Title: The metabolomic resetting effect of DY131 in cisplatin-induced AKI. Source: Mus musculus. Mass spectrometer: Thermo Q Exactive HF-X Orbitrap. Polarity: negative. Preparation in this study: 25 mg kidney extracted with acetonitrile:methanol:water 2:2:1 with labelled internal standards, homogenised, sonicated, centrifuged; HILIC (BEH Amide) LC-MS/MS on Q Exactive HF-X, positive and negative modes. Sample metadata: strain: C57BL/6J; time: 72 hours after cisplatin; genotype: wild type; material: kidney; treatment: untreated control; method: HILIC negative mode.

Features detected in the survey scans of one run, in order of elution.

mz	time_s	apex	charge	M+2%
531.271	162	2.3e5	-	-
889.576	162	2.1e5	-	-
207.050	162	5.6e4	-	-
760.527	163	2.2e5	-	-
187.087	163	1.6e5	-	-
244.976	163	1.0e5	-	-
206.154	163	7.6e4	-	-
156.065	163	4.9e4	-	-
810.506	164	8.5e4	-	-
170.020	164	6.6e4	-	-
533.288	164	6.4e4	-	-
154.036	165	1.0e5	-	-
124.039	165	4.4e4	-	-
254.139	166	6.6e4	-	-
115.998	166	5.9e4	-	-
212.129	166	3.7e4	-	-
836.583	168	1.6e5	1	-
100.003	168	1.2e5	-	-
468.988	168	3.5e4	-	-
300.920	169	1.3e5	-	-
302.918	169	1.2e5	-	-
895.625	169	9.2e4	-	-
235.973	169	9.0e4	-	-
251.114	169	4.0e4	-	-
783.517	169	1.3e5	-	-
240.019	169	1.3e5	-	-
214.108	169	4.8e4	-	-
275.051	169	3.6e4	-	-
752.525	170	2.3e5	-	-
698.511	170	1.3e5	-	-
700.527	170	1.0e5	-	-
158.060	170	3.9e4	-	-
802.595	171	2.1e5	-	-
497.288	171	6.2e4	-	-
222.113	172	7.0e4	-	-
747.477	173	1.4e5	2	-
986.607	174	2.0e5	-	-
204.066	174	1.7e5	-	-
1010.607	174	1.3e5	-	-
289.067	174	1.1e5	-	-
1008.590	174	1.1e5	-	-
718.538	175	1.1e5	-	-
420.054	175	1.1e5	-	-
333.093	176	1.7e5	-	-
108.044	177	2.3e5	-	-
417.078	177	2.0e5	-	-
128.034	177	1.8e5	-	-
465.098	177	1.3e5	-	-
735.479	177	1.2e5	2	-
191.978	177	1.1e5	-	-
394.037	177	9.0e4	-	-
301.093	177	8.6e4	-	-
355.088	177	1.8e5	-	-
114.018	177	1.8e5	-	-
509.113	177	1.7e5	-	-
748.484	177	1.2e5	-	-
130.086	177	1.0e5	-	-
401.050	177	1.0e5	-	-
174.991	177	9.0e4	-	-
765.504	177	9.0e4	-	-
127.014	177	8.6e4	-	-
221.029	178	1.5e5	-	-
592.363	178	1.4e5	-	-
179.037	178	9.6e4	-	-
116.034	178	7.3e4	-	-
156.000	178	7.0e4	-	-
795.550	179	8.3e4	-	-
194.955	181	1.1e5	-	-
228.009	182	2.2e5	-	-
450.205	182	2.0e5	-	-
123.901	182	1.5e5	-	-
826.549	182	1.1e5	-	-
842.544	183	2.2e5	-	-
191.019	183	1.1e5	-	-
96.969	184	1.9e5	-	-
197.092	186	1.7e5	-	-
190.053	186	1.7e5	-	-
816.528	186	1.5e5	-	-
327.180	187	2.1e5	-	-
339.115	187	2.0e5	-	-
374.069	187	1.4e5	-	-
163.839	188	1.4e5	-	-
162.842	189	1.8e5	-	-
103.002	189	1.6e5	-	-
164.838	189	1.2e5	-	-
132.867	190	2.1e5	-	-
134.893	190	1.8e5	-	-
161.071	190	9.1e4	-	-
72.942	191	1.3e5	-	-
248.979	191	7.6e4	-	-
846.633	192	7.3e4	-	-
164.996	193	7.4e4	-	-
360.053	193	4.6e4	-	-
258.003	194	1.6e5	-	-
168.913	194	1.4e5	-	-
149.044	194	1.1e5	-	-
71.013	194	1.0e5	-	-
283.083	194	6.1e4	-	-
194.955	194	9.5e4	-	-
78.958	194	9.1e4	-	-
206.031	194	6.4e4	-	-
253.092	195	2.1e5	-	-
137.939	195	2.1e5	-	-
616.361	195	1.1e5	2	-
147.029	195	8.8e4	-	-
191.978	195	7.8e4	-	-
231.969	195	7.3e4	-	-
277.155	195	6.5e4	-	-
144.029	195	5.2e4	-	-
131.034	196	2.3e5	-	-
191.012	196	9.5e4	-	-
124.006	196	5.0e4	-	-
112.039	197	2.3e5	-	-
240.033	197	2.0e5	-	-
552.272	197	1.9e5	-	-
251.078	197	1.3e5	-	-
97.757	197	1.3e5	-	-
605.370	197	1.1e5	-	-
178.050	197	4.9e4	-	-
850.594	197	3.3e4	-	-
365.120	198	1.8e5	-	-
798.575	198	1.8e5	1	-
297.152	198	1.3e5	-	-
764.556	198	1.0e5	-	-
606.378	198	9.1e4	-	-
685.529	198	8.8e4	-	-
210.023	198	8.5e4	-	-
145.013	198	7.7e4	-	-
194.012	198	7.6e4	-	-
86.023	198	6.9e4	-	-
864.571	198	4.7e4	-	-
219.038	199	2.2e5	-	-
311.168	199	2.0e5	-	-
159.029	199	1.7e5	-	-
197.056	199	1.6e5	-	-
110.035	199	1.4e5	-	-
148.039	199	9.3e4	-	-
237.061	199	9.1e4	-	-
75.007	199	9.0e4	-	-
686.532	199	6.5e4	-	-
146.023	199	6.3e4	-	-
342.093	199	6.1e4	-	-
289.067	199	5.1e4	-	-
233.078	200	2.0e5	-	-
235.973	200	6.2e4	-	-
254.015	200	5.2e4	-	-
154.036	200	5.1e4	-	-
356.219	201	2.1e5	-	-
174.991	201	1.3e5	-	-
169.061	201	9.4e4	-	-
295.024	201	6.7e4	-	-
102.018	202	1.5e5	-	-
251.114	202	6.1e4	-	-
234.975	202	5.6e4	-	-
279.232	203	2.0e5	-	-
179.037	203	1.0e5	-	-
125.034	203	6.2e4	-	-
166.993	203	6.2e4	-	-
158.909	203	4.5e4	-	-
843.658	204	1.4e5	1	-
164.020	204	8.3e4	-	-
462.175	204	7.2e4	-	-
84.008	204	1.2e5	-	-
239.039	204	1.1e5	-	-
278.050	204	1.1e5	-	-
209.031	204	9.3e4	-	-
109.990	204	7.9e4	-	-
857.587	206	1.9e5	1	-
100.003	206	8.7e4	-	-
74.023	207	9.3e4	-	-
186.076	207	5.7e4	-	-
137.034	208	1.1e5	-	-
374.175	208	1.1e5	-	-
254.114	208	9.6e4	-	-
173.008	208	7.0e4	-	-
215.013	208	5.2e4	-	-
764.557	209	2.0e5	-	-
293.176	209	6.0e4	-	-
243.170	209	4.7e4	-	-
373.150	210	7.9e4	-	-
197.092	211	1.1e5	-	-
88.039	211	8.4e4	-	-
328.184	211	4.4e4	-	-
85.028	212	1.2e5	-	-
283.987	212	5.7e4	-	-
110.024	212	5.0e4	-	-
203.022	212	4.1e4	-	-
528.309	213	2.0e5	-	-
228.124	213	8.1e4	-	-
867.541	214	2.3e5	-	-
184.097	214	1.7e5	-	-
262.093	214	1.3e5	-	-
96.959	214	7.2e4	-	-
469.100	214	6.4e4	-	-
95.951	215	1.7e5	-	-
854.496	215	8.6e4	-	-
464.313	216	2.4e5	-	-
102.026	216	1.4e5	-	-
855.499	216	1.2e5	-	-
116.034	216	9.5e4	-	-
